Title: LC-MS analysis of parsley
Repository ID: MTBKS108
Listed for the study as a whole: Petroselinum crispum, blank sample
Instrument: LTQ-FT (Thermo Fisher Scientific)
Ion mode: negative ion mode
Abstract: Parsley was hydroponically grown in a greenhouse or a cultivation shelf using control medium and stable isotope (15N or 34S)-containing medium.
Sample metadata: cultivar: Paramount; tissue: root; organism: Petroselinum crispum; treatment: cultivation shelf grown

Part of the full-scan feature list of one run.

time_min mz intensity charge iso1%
46.76 789.2253 8.4e4 1 41
46.79 563.1771 1.7e5 1 30
46.85 1243.3037 9.5e4 1 64
47.02 649.1399 8.4e6 1 29
47.02 605.1508 1.4e6 1 26
47.02 1299.2917 8.4e5 1 64
47.02 541.1561 8.1e5 1 21
47.02 1191.3081 2.2e5 1 58
47.02 974.2171 1.5e5 2 80
47.06 647.1825 1.2e5 1 28
47.10 1107.2855 7.6e4 1 48
47.14 593.1877 1.2e5 1 25
47.14 617.2241 8.6e4 1 32
47.28 417.1767 9.0e4 1 22
47.35 687.2283 7.3e5 1 31
47.38 431.0982 6.8e5 1 18
47.38 1081.2484 8.5e4 - -
47.38 863.2044 8.4e4 1 42
47.41 773.2287 1.0e6 1 31
47.45 727.2238 2.3e5 1 38
47.47 735.2135 4.6e5 1 31
47.51 955.3250 1.7e5 1 47
47.51 898.3641 9.0e4 1 55
47.60 467.2135 2.7e5 1 20
47.64 643.0971 3.9e5 1 26
47.64 1117.3642 1.7e5 1 58
47.64 813.3091 1.6e5 1 43
47.68 651.1552 2.7e6 1 24
47.73 605.1507 3.8e6 1 28
47.73 649.6419 6.7e5 - -
47.73 741.2044 7.7e4 1 34
47.77 1065.3115 1.0e5 1 52
47.85 843.1054 1.0e5 - -
47.89 649.1399 1.5e7 - -
47.93 1300.7955 3.1e5 - -
47.93 750.2106 8.9e4 - -
47.96 562.9553 8.5e4 - -
47.99 976.2223 2.2e5 - -
48.02 1299.2890 4.0e6 1 67
48.02 1299.7923 7.3e5 - -
48.02 967.4293 7.6e4 - -
48.02 976.7243 7.6e4 - -
48.06 962.2568 9.0e4 - -
48.06 516.9775 7.9e4 - -
48.10 519.2146 1.0e5 1 25
48.10 964.8361 1.0e5 - -
48.10 517.7211 9.3e4 - -
48.10 562.0763 8.8e4 - -
48.10 614.7437 8.2e4 - -
48.17 974.2145 3.0e6 2 100
48.20 650.1430 3.9e6 - -
48.20 651.1554 7.4e5 - -
48.24 778.1837 8.4e4 1 43
48.28 1065.3117 1.5e5 1 50
48.41 989.2221 2.1e5 2 89
48.44 1329.3031 3.8e5 1 73
48.52 1004.2276 1.2e5 2 107
48.55 485.1667 1.3e5 1 25
48.59 923.2990 8.2e4 1 48
48.69 935.2626 7.8e4 1 48
48.80 383.1348 8.9e4 1 16
48.83 679.1505 7.1e6 1 31
48.83 635.1616 6.9e5 1 29
48.83 1107.2852 1.8e5 1 55
48.83 1019.2327 8.0e4 2 101
48.88 1359.3129 9.5e5 1 65
48.94 503.2501 8.8e4 1 28
49.00 691.1871 2.7e5 1 29
49.03 677.2824 1.9e5 1 32
49.10 729.0964 1.3e6 1 27
49.10 571.2397 4.0e5 1 27
49.14 713.2453 7.4e4 1 39
49.21 1045.3399 5.8e5 1 45
49.34 565.2142 9.6e4 1 24
49.38 735.1402 7.3e6 1 33
49.38 647.1614 5.9e5 1 26
49.38 1103.2179 9.8e4 2 100
49.62 627.1563 3.1e5 1 26
49.65 821.2143 2.9e5 1 39
49.69 871.3220 2.4e5 1 37
49.73 753.3121 2.3e5 1 36
49.83 691.1512 7.6e4 1 32
49.86 673.2494 5.0e5 1 30
49.86 911.2989 7.9e4 1 48
49.90 632.1079 2.3e5 1 29
49.93 653.1717 2.9e5 1 24
50.00 269.0455 1.1e5 - -
50.11 269.0456 1.7e5 1 16
50.14 517.0985 7.0e5 1 22
50.14 1035.2049 6.8e5 1 45
50.14 473.1088 4.6e5 1 21
50.14 563.1042 3.2e5 1 23
50.14 1203.3223 1.3e5 1 55
50.17 685.2129 6.9e5 1 31
50.17 511.0552 7.5e4 1 22
50.25 579.3023 9.2e4 1 29
50.28 553.2138 1.7e5 1 26
50.39 705.2026 2.9e5 1 31
50.52 493.2287 3.4e5 1 19
50.52 451.0915 8.9e4 1 16
50.63 481.2292 8.2e4 1 21
50.63 569.1876 8.1e4 1 25
50.73 543.1718 5.0e5 1 22
50.73 657.2393 2.3e5 1 28
50.73 497.1665 2.1e5 1 23
50.77 560.1621 8.9e4 1 21
50.80 549.1616 1.4e5 1 26
50.83 1167.3952 8.4e4 1 68
50.90 715.2240 2.8e5 1 36
50.90 1339.4487 1.3e5 1 76
50.90 798.2623 8.3e4 1 40
51.00 871.3213 1.5e6 1 38
51.04 1021.2624 1.6e5 1 48
51.08 937.3122 1.2e6 1 45
51.08 891.3087 1.7e5 1 48
51.15 777.1886 1.6e5 1 37
51.22 669.2178 5.0e6 1 32
51.22 1127.3636 1.9e5 1 62
51.22 1339.4489 1.3e5 1 70
51.22 1111.3680 9.9e4 1 67
51.26 905.2881 2.7e5 1 47
51.30 413.1453 2.0e5 1 22
51.59 493.2289 1.5e5 1 21
51.66 683.1976 1.1e5 1 34
51.77 543.1715 5.6e5 1 24
51.77 717.2028 1.4e5 1 31
51.77 651.1561 1.2e5 1 29
51.77 605.1512 9.1e4 1 35
51.81 685.2579 9.5e4 1 34
51.85 869.3068 9.3e4 1 36
51.85 597.0555 7.9e4 1 27
51.95 579.2291 3.7e5 1 25
51.99 685.2133 8.5e4 1 32
52.06 719.2181 3.7e5 1 31
52.17 693.1659 5.8e5 1 28
52.25 871.3204 9.7e5 1 36
52.25 725.2445 8.1e4 1 37
52.36 710.3073 8.5e4 1 31
52.44 791.2035 2.0e5 1 35
52.69 725.2440 1.5e5 1 34
52.77 695.2338 1.0e5 1 35
52.97 869.3065 7.5e4 - -
53.17 695.2338 8.4e4 1 40
53.21 583.1662 5.3e5 1 24
53.21 1019.3040 8.3e4 1 58
53.25 539.1769 9.5e4 1 26
53.32 837.2610 2.0e5 1 44
53.32 740.2698 1.9e5 1 33
53.32 685.2577 9.6e4 1 25
53.44 889.2916 1.1e5 1 46
53.68 803.2041 9.9e4 1 41
53.72 861.2613 7.8e4 1 44
53.86 1117.5411 3.8e6 1 65
53.86 1163.5460 2.5e6 1 56
53.86 1118.0451 1.5e6 2 162
53.86 1246.5873 1.1e5 1 59
53.90 581.2712 7.5e4 - -
54.02 805.2198 1.7e5 1 41
54.13 743.2187 9.4e4 1 36
54.54 577.1232 8.3e4 1 23
54.58 740.2698 8.6e4 1 33
54.87 667.2024 1.3e5 1 32
55.00 564.2378 4.9e5 1 26
55.16 740.2689 3.2e5 1 29
55.28 745.2339 8.8e4 1 38
55.65 919.3026 1.1e5 1 49
55.86 663.1229 7.9e4 1 28
55.90 829.2185 1.1e5 1 40
56.07 796.2898 9.4e4 1 34
56.19 1087.5336 2.7e5 1 60
56.19 1133.5384 1.6e5 1 59
56.64 796.2883 5.6e5 1 32
56.75 955.4893 6.0e5 1 50
56.75 1001.4943 1.6e5 1 50
57.04 831.2340 9.9e4 1 38
57.12 740.2693 7.7e4 1 37
57.70 796.2881 1.6e6 1 33
58.11 738.2535 2.2e5 1 28
58.44 772.2958 7.6e4 1 37
58.52 739.2673 2.6e5 1 30
58.52 564.2380 1.4e5 1 29
58.56 559.2770 7.4e4 1 27
58.64 796.2888 2.5e5 1 32
59.18 466.2445 1.5e5 1 24
59.26 764.3157 6.8e5 1 32
59.42 596.2642 1.3e5 1 26
59.50 580.2331 1.4e5 1 25
59.92 780.2944 8.1e4 1 34
60.22 796.2892 1.0e5 1 34
60.30 580.2331 9.8e4 1 27
60.38 635.2752 9.6e4 1 27
60.51 566.2536 2.5e5 1 27
60.68 1026.3261 9.9e4 1 43
60.85 786.3114 7.5e4 1 33
61.06 796.2892 9.1e4 1 38
61.56 710.3432 7.9e4 1 33
61.60 726.2899 1.7e5 1 30
61.68 636.2588 2.8e5 1 29
61.68 451.2446 2.2e5 1 22
61.93 329.2332 8.2e4 1 16
